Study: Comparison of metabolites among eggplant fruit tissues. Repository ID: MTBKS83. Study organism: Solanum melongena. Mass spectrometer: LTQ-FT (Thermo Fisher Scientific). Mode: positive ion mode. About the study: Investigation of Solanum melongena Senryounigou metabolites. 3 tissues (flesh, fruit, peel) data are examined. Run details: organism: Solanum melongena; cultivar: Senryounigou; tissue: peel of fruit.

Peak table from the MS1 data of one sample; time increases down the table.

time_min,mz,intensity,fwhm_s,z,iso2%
0.34,1146.659,7.4e2,16,-,-
0.43,1140.745,5.3e2,22,-,-
0.43,811.946,4.4e2,35,-,-
0.47,249.206,1.9e3,22,-,-
0.47,377.043,1.3e3,30,-,-
0.47,1140.618,8.1e2,30,-,-
0.52,236.185,1.7e3,14,-,-
0.52,563.331,9.6e2,39,-,-
0.52,405.454,6.5e2,25,-,-
0.56,1119.696,2.2e3,61,-,-
0.56,541.282,8.6e2,22,-,-
0.56,266.238,5.3e2,16,-,-
0.61,117.589,4.9e2,22,-,-
0.66,294.265,1.0e3,16,-,-
0.66,304.648,5.8e2,36,-,-
0.70,267.236,8.9e2,30,-,-
0.70,391.273,6.4e2,33,-,-
0.70,1102.540,5.7e2,47,-,-
0.75,378.016,1.8e3,49,-,-
0.75,612.208,7.4e2,22,-,-
0.75,609.219,3.6e2,25,-,-
0.79,1146.809,8.1e2,60,-,-
0.79,608.274,8.1e2,36,-,-
0.79,391.263,6.2e2,36,-,-
0.79,1118.483,2.8e2,25,-,-
0.84,198.185,1.0e3,50,-,-
0.88,266.239,5.6e2,29,-,-
0.88,540.927,5.1e2,22,-,-
0.92,812.422,9.1e2,44,-,-
0.92,1103.626,5.5e2,22,-,-
0.97,391.285,2.7e3,63,-,-
0.97,224.186,1.2e3,42,-,-
0.97,811.394,8.8e2,50,-,-
0.97,188.018,5.3e2,14,-,-
0.97,249.202,4.2e2,27,-,-
1.02,607.265,6.4e2,14,-,-
1.02,405.454,6.0e2,24,-,-
1.07,224.187,1.1e3,26,-,-
1.07,267.236,8.7e2,14,-,-
1.07,235.186,7.3e2,17,-,-
1.07,1139.746,5.9e2,18,-,-
1.07,380.012,5.6e2,22,-,-
1.16,379.039,3.3e3,18,-,-
1.16,378.016,2.1e3,21,-,-
1.16,376.019,2.0e3,17,-,-
1.16,378.045,1.3e3,25,-,-
1.31,252.217,2.1e2,14,-,-
1.37,436.343,1.1e3,46,-,-
1.37,391.295,5.4e2,72,-,-
1.37,250.209,2.1e2,18,-,-
1.43,391.285,2.9e3,213,1,-
1.43,391.291,6.2e2,227,-,-
1.55,267.236,5.5e2,57,-,-
1.55,280.249,3.0e2,27,-,-
1.61,436.331,3.6e2,33,-,-
1.66,266.234,1.0e3,19,-,-
1.66,236.183,7.7e2,26,-,-
1.66,391.273,5.4e2,90,-,-
1.71,224.186,7.3e2,53,-,-
1.71,266.227,4.1e2,94,-,-
1.76,249.206,1.4e3,37,-,-
1.76,607.265,5.8e2,120,-,-
1.82,198.186,5.9e2,46,-,-
1.87,559.343,4.1e2,55,-,-
1.87,625.303,3.8e2,67,-,-
1.92,376.044,1.5e3,197,1,80
1.92,1118.813,1.4e3,180,1,-
1.92,376.048,1.2e3,40,-,-
1.92,1119.778,1.2e3,61,-,-
1.92,249.206,1.1e3,16,-,-
1.92,1118.637,1.0e3,89,-,-
1.92,1102.617,8.0e2,70,-,-
1.92,1118.553,6.4e2,22,-,-
1.92,1103.751,4.6e2,49,-,-
1.92,551.341,3.3e2,58,-,-
1.97,1101.744,1.5e3,180,-,-
1.97,1119.695,1.2e3,62,-,-
1.97,378.016,1.2e3,52,-,-
1.97,810.394,1.1e3,37,-,-
1.97,304.634,9.8e2,183,-,-
1.97,810.349,8.5e2,186,-,-
1.97,235.173,7.7e2,58,-,-
1.97,380.022,7.2e2,40,-,-
1.97,405.203,5.0e2,136,-,-
1.97,1119.602,3.4e2,110,-,-
2.02,811.921,1.9e3,180,-,-
2.02,810.371,1.9e3,183,2,-
2.02,540.613,1.3e3,31,-,-
2.02,235.176,1.0e3,40,1,-
2.02,1132.742,8.1e2,155,1,-
2.02,811.444,7.6e2,183,-,-
2.02,235.173,7.3e2,31,-,-
2.02,382.030,6.9e2,67,-,-
2.02,378.010,4.3e2,22,-,-
2.02,811.945,3.3e2,64,-,-
2.07,609.255,2.5e3,222,1,-
2.07,376.028,1.8e3,183,1,68
2.07,376.019,1.2e3,46,-,-
2.07,608.274,9.0e2,21,-,-
2.07,1124.680,8.1e2,71,-,-
2.07,1103.789,4.1e2,22,-,-
2.07,1120.821,4.0e2,88,-,-
2.07,117.589,3.7e2,46,-,-
2.07,235.170,3.3e2,28,-,-
2.12,625.276,3.4e3,193,-,-
2.12,810.461,1.5e3,183,1,-
2.12,381.036,1.0e3,46,-,-
2.12,541.281,8.8e2,117,-,-
2.12,810.851,7.9e2,177,-,-
2.12,198.185,6.4e2,33,-,-
2.12,1124.703,6.2e2,46,-,-
2.12,810.482,5.6e2,55,-,-
2.12,625.291,5.3e2,186,-,-
2.12,811.399,5.1e2,30,-,-
2.12,1146.716,5.0e2,95,-,-
2.12,405.448,5.0e2,52,-,-
2.12,1119.865,4.1e2,43,-,-
2.12,376.009,2.4e2,58,-,-
2.17,1118.690,2.3e3,164,-,-
2.17,810.440,1.7e3,186,2,-
2.17,235.176,1.1e3,74,-,-
2.17,377.041,9.7e2,52,-,-
2.17,1101.535,8.7e2,101,-,-
2.17,304.641,7.7e2,158,-,-
2.17,405.197,6.9e2,40,-,-
2.17,1118.597,5.4e2,46,-,-
2.17,610.311,4.7e2,55,-,-
2.17,610.247,4.7e2,71,-,-
2.17,1102.827,4.3e2,37,-,-
2.17,551.834,3.3e2,52,-,-
2.17,810.289,3.0e2,21,-,-
2.22,1139.654,2.0e3,193,-,-
2.22,810.828,7.4e2,183,-,-
2.22,378.050,4.8e2,177,-,-
2.27,1101.783,1.4e3,183,-,-
2.27,1119.644,6.4e2,46,-,-
2.27,189.015,4.3e2,49,-,-
2.27,610.270,4.0e2,73,-,-
2.27,379.029,3.2e2,56,-,-
2.32,551.374,3.7e2,36,-,-
2.37,1123.678,1.2e3,183,-,-
2.37,188.017,5.4e2,101,-,-
2.37,811.006,3.0e2,46,-,-
2.37,436.351,2.1e2,28,-,-
2.42,1146.805,5.9e2,177,-,-
2.42,376.053,4.2e2,158,-,-
2.47,1361.263,4.4e2,31,-,-
2.52,376.024,9.4e2,186,-,-
2.52,236.185,9.1e2,28,-,-
2.52,392.287,5.8e2,76,-,-
2.52,377.045,3.8e2,34,-,-
2.52,810.807,3.7e2,64,-,-
2.58,540.947,1.4e3,55,-,-
2.58,810.326,1.0e3,177,-,-
2.58,1102.786,9.2e2,186,1,-
2.58,810.894,8.9e2,33,-,-
2.58,378.008,3.1e2,40,-,-
2.63,378.029,7.4e2,190,-,-
2.63,405.454,4.9e2,131,-,-
2.68,378.016,1.2e3,52,-,-
2.68,376.019,9.7e2,24,-,-
2.68,324.207,8.1e2,43,-,-
2.68,380.022,6.0e2,118,-,-
2.68,376.060,2.5e2,37,-,-
2.73,469.354,1.6e3,104,-,-
2.73,609.268,1.2e3,31,-,-
2.73,1103.626,3.0e2,65,-,-
2.78,551.352,1.9e3,180,-,-
2.78,1102.749,1.2e3,145,-,-
2.78,405.197,7.2e2,122,-,-
2.78,610.234,4.9e2,125,-,-
2.78,379.030,3.3e2,84,-,-
2.78,611.266,3.2e2,58,-,-
2.78,551.363,2.8e2,18,-,-
2.78,236.187,2.4e2,24,-,-
2.83,1102.538,5.1e2,107,-,-
2.83,304.648,3.6e2,58,-,-
2.83,377.030,3.1e2,55,-,-
2.88,609.307,1.7e3,188,-,-
2.88,470.358,6.2e2,77,-,-
2.88,1101.861,2.8e2,28,-,-
2.88,1125.686,2.2e2,21,-,-
2.93,812.426,5.8e2,24,-,-
2.93,811.353,4.5e2,98,-,-
2.93,1147.671,3.3e2,12,-,-
2.98,610.299,6.8e2,177,-,-
2.98,1101.577,6.6e2,180,-,-
2.98,1139.612,4.5e2,31,-,-
2.98,189.015,4.1e2,28,-,-
2.98,551.331,3.8e2,139,-,-
3.04,1119.696,1.4e3,62,-,-
3.04,810.962,1.2e3,171,-,-
3.08,611.287,9.8e2,72,-,-
3.08,224.186,6.2e2,53,-,-
3.08,1146.664,5.3e2,155,-,-
3.08,609.320,4.9e2,174,-,-
3.08,308.001,4.9e2,84,-,-
3.14,381.036,9.1e2,144,-,-
3.14,1494.476,5.3e2,47,-,-
3.14,1102.580,4.8e2,136,-,-
